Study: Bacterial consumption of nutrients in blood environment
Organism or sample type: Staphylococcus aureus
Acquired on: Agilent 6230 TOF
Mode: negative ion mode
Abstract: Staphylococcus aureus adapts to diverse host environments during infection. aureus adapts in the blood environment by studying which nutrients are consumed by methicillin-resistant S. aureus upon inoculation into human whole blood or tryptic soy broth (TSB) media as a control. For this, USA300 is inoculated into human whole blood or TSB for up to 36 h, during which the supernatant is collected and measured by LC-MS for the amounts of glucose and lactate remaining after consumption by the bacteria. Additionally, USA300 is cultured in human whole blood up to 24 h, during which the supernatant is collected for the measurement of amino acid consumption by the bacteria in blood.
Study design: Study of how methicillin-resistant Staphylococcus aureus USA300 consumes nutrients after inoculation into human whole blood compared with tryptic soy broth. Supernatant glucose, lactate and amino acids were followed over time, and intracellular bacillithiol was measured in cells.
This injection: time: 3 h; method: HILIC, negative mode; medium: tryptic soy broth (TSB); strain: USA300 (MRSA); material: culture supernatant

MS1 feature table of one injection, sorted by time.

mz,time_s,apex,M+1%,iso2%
1037.982,12,7.9e3,-,-
217.036,34,6.2e3,-,-
239.087,36,7.3e3,-,-
377.069,44,3.9e4,-,-
231.030,45,4.7e4,-,-
210.936,45,4.6e4,-,-
293.047,45,4.5e4,-,-
201.021,45,4.5e4,-,-
309.043,45,3.2e4,-,-
291.068,45,2.2e4,18,-
245.009,45,2.0e4,-,-
277.018,45,1.9e4,-,-
331.104,45,1.9e4,-,-
114.932,45,1.7e4,-,-
503.038,45,1.7e4,-,-
505.034,45,9.0e3,-,-
252.879,45,8.8e3,-,-
266.968,45,8.1e3,-,-
1138.019,45,7.2e3,-,-
98.954,45,7.1e3,-,-
1124.005,45,6.7e3,-,-
160.918,45,6.3e3,-,-
1108.008,46,4.2e4,27,35
518.089,46,3.7e4,30,21
158.923,46,3.7e4,-,-
172.990,46,2.9e4,-,-
252.946,46,2.9e4,-,-
226.803,46,2.9e4,-,-
212.001,46,1.7e4,-,-
383.058,46,1.5e4,-,-
363.036,46,1.4e4,-,-
336.949,46,1.3e4,-,-
261.010,46,1.2e4,-,-
218.998,46,1.2e4,-,-
449.067,46,1.1e4,-,-
387.927,46,1.1e4,-,-
316.735,46,1.0e4,-,-
211.932,46,9.9e3,-,-
349.024,46,9.9e3,-,-
339.964,46,8.2e3,-,-
300.916,46,7.3e3,-,-
385.061,46,7.1e3,-,-
463.084,46,6.5e3,-,-
184.957,47,4.0e4,-,-
1158.986,47,3.2e4,33,21
79.957,47,3.1e4,-,-
550.115,47,1.4e4,-,-
392.004,47,1.3e4,-,-
268.945,47,1.3e4,-,-
349.874,47,1.3e4,-,-
231.992,47,1.2e4,-,-
474.061,47,8.9e3,-,-
184.910,47,8.6e3,-,-
663.479,47,8.3e3,-,-
216.930,47,7.9e3,-,-
495.095,47,6.6e3,-,-
84.952,48,5.0e4,-,-
170.942,48,4.7e4,-,-
637.147,48,3.5e4,32,18
305.959,48,2.1e4,-,-
286.004,48,1.9e4,-,-
171.008,48,1.5e4,-,-
409.976,48,1.3e4,-,-
627.108,48,7.2e3,-,-
458.066,48,7.1e3,-,-
110.965,49,3.5e4,-,-
424.084,49,2.9e4,-,-
153.018,49,2.6e4,-,-
200.953,49,2.3e4,-,-
232.976,49,2.2e4,-,-
270.750,49,2.1e4,-,-
214.968,49,1.7e4,-,-
341.027,49,1.1e4,-,-
290.068,49,1.0e4,-,-
421.932,49,9.0e3,-,-
373.032,49,8.2e3,-,-
442.045,49,7.7e3,-,-
219.992,49,6.5e3,-,-
797.248,49,6.3e3,-,-
289.946,50,3.7e4,-,-
241.758,50,3.5e4,-,-
303.885,50,1.6e4,-,-
387.021,50,1.5e4,-,-
401.035,50,1.4e4,-,-
344.011,50,1.4e4,-,-
357.004,50,1.4e4,-,-
301.888,50,1.3e4,-,-
301.681,50,1.3e4,-,-
410.067,50,1.1e4,-,-
245.758,50,1.0e4,-,-
445.732,50,9.0e3,-,-
218.788,50,8.9e3,-,-
1003.955,50,8.6e3,-,-
443.901,50,7.3e3,-,-
665.144,50,6.9e3,-,-
425.082,50,6.6e3,-,-
285.706,50,6.2e3,-,-
220.766,51,4.5e4,-,-
229.962,51,3.2e4,-,-
243.757,51,2.8e4,-,-
263.067,51,2.0e4,-,-
239.759,51,1.8e4,-,-
329.012,51,1.7e4,-,-
243.976,51,1.7e4,-,-
141.921,51,1.5e4,-,-
255.993,51,1.5e4,-,-
303.680,51,1.4e4,-,-
143.912,51,1.1e4,-,-
329.988,51,1.0e4,-,-
539.112,51,8.6e3,-,-
1099.838,51,8.4e3,35,93
192.911,51,7.7e3,-,-
275.988,51,7.1e3,-,-
440.045,51,7.0e3,-,-
445.896,51,6.6e3,-,-
226.760,52,1.9e4,-,-
525.131,52,1.8e4,-,-
240.999,52,9.5e3,-,-
430.056,52,8.7e3,-,-
314.996,52,8.0e3,-,-
284.990,52,7.9e3,-,-
359.017,52,7.8e3,-,-
299.002,52,7.6e3,-,-
355.963,52,6.8e3,-,-
194.910,52,6.3e3,-,-
287.984,53,3.1e4,16,-
279.017,53,2.5e4,-,-
196.983,53,1.2e4,-,-
382.037,53,1.2e4,-,-
249.963,53,1.2e4,-,-
213.013,53,8.7e3,-,-
252.999,53,7.5e3,-,-
332.010,54,2.8e4,-,-
398.032,54,2.1e4,-,-
317.995,54,9.8e3,-,-
1000.924,54,7.0e3,-,-
393.995,54,6.8e3,-,-
259.730,55,2.1e4,-,-
261.728,55,7.5e3,-,-
257.732,56,1.9e4,-,-
999.920,57,3.2e4,-,-
1001.918,57,3.0e4,21,-
272.933,57,9.6e3,-,-
255.735,57,7.6e3,-,-
333.020,57,6.7e3,-,-
308.908,58,8.2e3,-,-
217.779,58,7.3e3,-,-
423.325,60,3.9e4,36,-
215.780,60,2.4e4,-,-
264.948,60,1.2e4,-,-
207.810,61,5.3e4,-,-
181.013,61,4.3e4,-,-
211.801,61,4.0e4,-,-
96.969,61,4.0e4,-,-
213.784,61,3.3e4,-,-
224.019,61,2.6e4,-,-
257.131,61,2.1e4,-,-
71.014,61,2.0e4,-,-
94.924,61,2.0e4,-,-
388.155,61,1.6e4,-,-
112.038,61,1.5e4,-,-
225.008,61,1.3e4,-,-
364.020,61,1.3e4,-,-
98.966,61,1.1e4,-,-
212.020,61,1.1e4,-,-
495.302,61,1.0e4,-,-
400.040,61,1.0e4,-,-
264.007,61,9.7e3,-,-
959.983,61,8.5e3,-,-
210.807,61,7.9e3,-,-
499.081,61,7.9e3,-,-
152.882,61,7.7e3,-,-
497.091,61,7.6e3,-,-
119.984,61,7.4e3,-,-
485.044,61,6.9e3,-,-
150.885,61,6.2e3,-,-
320.197,62,5.1e4,-,-
167.835,62,4.2e4,-,-
210.075,62,3.9e4,-,-
171.830,62,3.1e4,-,-
92.927,62,3.0e4,-,-
194.996,62,2.6e4,-,-
173.839,62,2.5e4,-,-
140.931,62,2.1e4,-,-
175.838,62,1.9e4,-,-
240.997,62,1.7e4,-,-
219.004,62,1.6e4,-,-
322.195,62,1.5e4,-,-
191.004,62,1.3e4,-,-
571.496,62,9.2e3,-,-
210.837,62,6.4e3,-,-
357.077,63,4.4e4,-,-
293.172,63,3.6e4,-,-
377.182,63,3.3e4,-,-
294.165,63,3.3e4,-,-
216.073,63,3.1e4,-,-
412.216,63,3.0e4,-,-
290.173,63,1.4e4,-,-
149.023,63,1.3e4,-,-
170.847,63,8.4e3,-,-
137.023,64,4.7e4,-,-
193.086,64,2.1e4,-,-
177.021,64,9.2e3,-,-
291.044,64,7.1e3,-,-
577.120,65,4.5e4,-,-
607.131,65,4.4e4,-,-
93.034,65,2.9e4,-,-
369.119,65,2.9e4,-,-
163.038,65,2.7e4,-,-
305.089,65,2.2e4,-,-
421.151,65,1.3e4,-,-
121.028,66,5.0e4,-,-
201.804,66,1.9e4,-,-
393.141,66,1.7e4,-,-
179.032,66,1.5e4,-,-
1056.929,66,1.0e4,-,-
306.095,67,5.2e4,-,-
151.038,67,4.5e4,-,-
222.051,67,4.3e4,-,-
186.075,67,4.3e4,-,-
252.049,67,3.9e4,-,-
171.063,67,3.2e4,-,-
308.078,67,1.9e4,-,-
365.204,67,1.9e4,-,-
552.196,67,1.6e4,-,-
100.004,67,1.6e4,-,-
399.137,67,1.4e4,-,-
287.089,67,1.1e4,-,-
500.196,67,1.0e4,-,-
220.028,68,4.5e4,-,-
339.090,68,2.6e4,-,-
505.154,68,2.5e4,-,-
291.997,68,2.3e4,-,-
486.198,68,1.9e4,-,-
402.129,68,1.5e4,-,-
409.132,68,1.4e4,-,-
460.175,68,1.1e4,-,-
446.158,68,1.1e4,-,-
579.197,68,8.6e3,-,-
180.981,69,3.8e4,-,-
161.008,69,3.7e4,-,-
348.100,69,3.3e4,-,-
232.116,69,3.1e4,-,-
241.003,69,3.0e4,-,-
182.998,69,2.8e4,-,-
213.010,69,2.4e4,-,-
279.035,69,2.0e4,-,-
575.206,69,1.7e4,-,-
404.138,69,1.4e4,-,-
508.181,69,1.4e4,-,-
546.202,69,1.4e4,-,-
553.193,69,1.3e4,-,-
158.043,69,1.2e4,-,-
398.041,69,1.1e4,-,-
354.098,69,9.2e3,-,-
101.023,70,4.9e4,-,-
452.100,70,4.6e4,-,-
1024.005,70,4.2e4,-,-
142.992,70,3.6e4,-,-
617.230,70,3.4e4,45,37
210.993,70,2.9e4,-,-
261.029,70,2.5e4,-,-
538.166,70,2.0e4,-,-
441.118,70,2.0e4,-,-
532.200,70,1.7e4,-,-
137.967,70,1.1e4,-,-
346.094,70,9.2e3,-,-
240.079,71,4.4e4,-,-
158.080,71,3.9e4,-,-
232.029,71,3.1e4,-,-
99.008,71,1.3e4,-,-
206.076,71,1.1e4,-,-
433.142,71,1.1e4,-,-
172.096,72,3.0e4,-,-
345.963,73,3.4e4,25,-
130.997,73,1.7e4,-,-
547.174,73,1.5e4,-,-
57.035,73,1.2e4,-,-
630.141,74,5.1e4,27,-
855.253,74,3.0e4,37,-
624.141,74,1.9e4,-,-
1010.026,75,3.1e4,23,-
320.064,75,1.6e4,-,-
173.090,75,1.4e4,-,-
672.236,76,4.0e4,-,-
350.093,76,2.9e4,-,-
1107.047,76,2.8e4,-,-
246.061,76,2.6e4,-,-
195.049,76,2.2e4,-,-
222.017,76,1.8e4,-,-
768.340,76,1.6e4,49,-
355.091,76,1.6e4,-,-
142.049,76,1.6e4,-,-
352.091,76,1.5e4,-,-
860.311,76,1.1e4,-,-
144.061,76,1.0e4,-,-
448.146,76,9.6e3,-,-
882.291,76,9.1e3,-,-
292.072,76,8.4e3,-,-
1054.014,76,7.9e3,-,-
531.195,76,7.5e3,-,-
661.251,76,7.4e3,-,-
185.043,77,5.3e4,-,-
197.806,77,4.8e4,-,-
169.021,77,4.2e4,-,-
195.809,77,4.0e4,-,-
375.140,77,3.9e4,-,-
118.997,77,3.0e4,-,-
239.987,77,3.0e4,-,-
197.017,77,2.6e4,-,-
331.147,77,2.5e4,-,-
138.860,77,2.4e4,-,-
215.013,77,2.3e4,-,-
232.048,77,2.1e4,-,-
635.205,77,1.9e4,48,-
149.995,77,1.7e4,-,-
71.013,77,1.6e4,-,-
72.993,77,1.5e4,-,-
75.008,77,1.5e4,-,-
202.069,77,1.4e4,-,-
219.008,77,1.3e4,-,-
1053.872,77,1.3e4,-,-
116.034,77,1.2e4,-,-
251.063,77,1.2e4,-,-
438.116,77,1.0e4,-,-
678.276,77,9.9e3,-,-
1057.885,77,9.2e3,-,-
214.024,77,8.6e3,-,-
151.006,77,8.3e3,-,-
289.038,78,4.9e4,-,-
434.142,78,3.0e4,-,-
183.039,78,2.1e4,-,-
363.105,78,1.9e4,-,-
691.231,78,1.8e4,46,-
220.077,78,1.8e4,-,-
548.176,78,1.6e4,-,-
333.118,78,1.4e4,-,-
657.191,78,1.2e4,-,-
713.216,78,1.2e4,-,-
562.189,78,1.1e4,-,-
152.006,78,9.7e3,-,-
199.022,78,8.9e3,-,-
813.258,78,7.5e3,-,-
451.116,78,6.7e3,-,-
231.040,79,2.8e4,-,-
619.210,79,2.3e4,35,-
253.089,79,1.9e4,-,-
773.283,79,8.8e3,-,-
916.340,79,8.8e3,74,-
802.308,79,8.1e3,-,-
297.146,79,7.6e3,-,-
102.019,79,6.6e3,-,-
787.300,79,6.5e3,-,-
163.024,80,4.0e4,-,-
130.048,80,3.3e4,-,-
189.950,80,2.7e4,-,-
239.075,80,2.5e4,-,-
194.032,80,1.8e4,-,-
401.059,80,1.8e4,-,-
149.007,80,1.5e4,-,-
397.078,80,1.4e4,-,-
206.061,80,1.2e4,-,-
116.925,80,1.0e4,-,-
455.129,80,1.0e4,-,-
130.953,80,9.8e3,-,-
651.189,80,9.1e3,-,-
633.244,80,7.9e3,-,-
130.928,80,7.7e3,-,-
844.317,80,7.0e3,-,-
306.080,81,2.5e4,-,-
361.145,81,1.2e4,-,-
1037.998,81,7.1e3,-,-
234.056,82,3.2e4,-,-
160.023,82,1.4e4,-,-
474.162,82,1.2e4,-,-
412.117,82,8.4e3,-,-
478.172,82,7.7e3,-,-
774.329,83,5.2e4,44,15
392.128,83,3.3e4,-,-
501.194,83,3.0e4,-,-
378.154,83,2.7e4,-,-
733.287,83,2.2e4,42,-
597.182,83,2.2e4,37,-
715.278,83,1.9e4,45,-
461.184,83,1.9e4,-,-
477.179,83,1.7e4,-,-
260.082,83,1.7e4,-,-
249.073,83,1.6e4,-,-
212.034,83,1.6e4,-,-
303.084,83,1.5e4,-,-
485.178,83,1.4e4,-,-
225.053,83,1.2e4,-,-
345.099,83,1.2e4,-,-
435.148,83,1.2e4,-,-
566.188,83,9.9e3,-,-
584.249,83,9.2e3,-,-
598.267,83,8.3e3,-,-
352.098,83,8.2e3,-,-
502.190,83,7.8e3,-,-
616.232,83,7.7e3,-,-
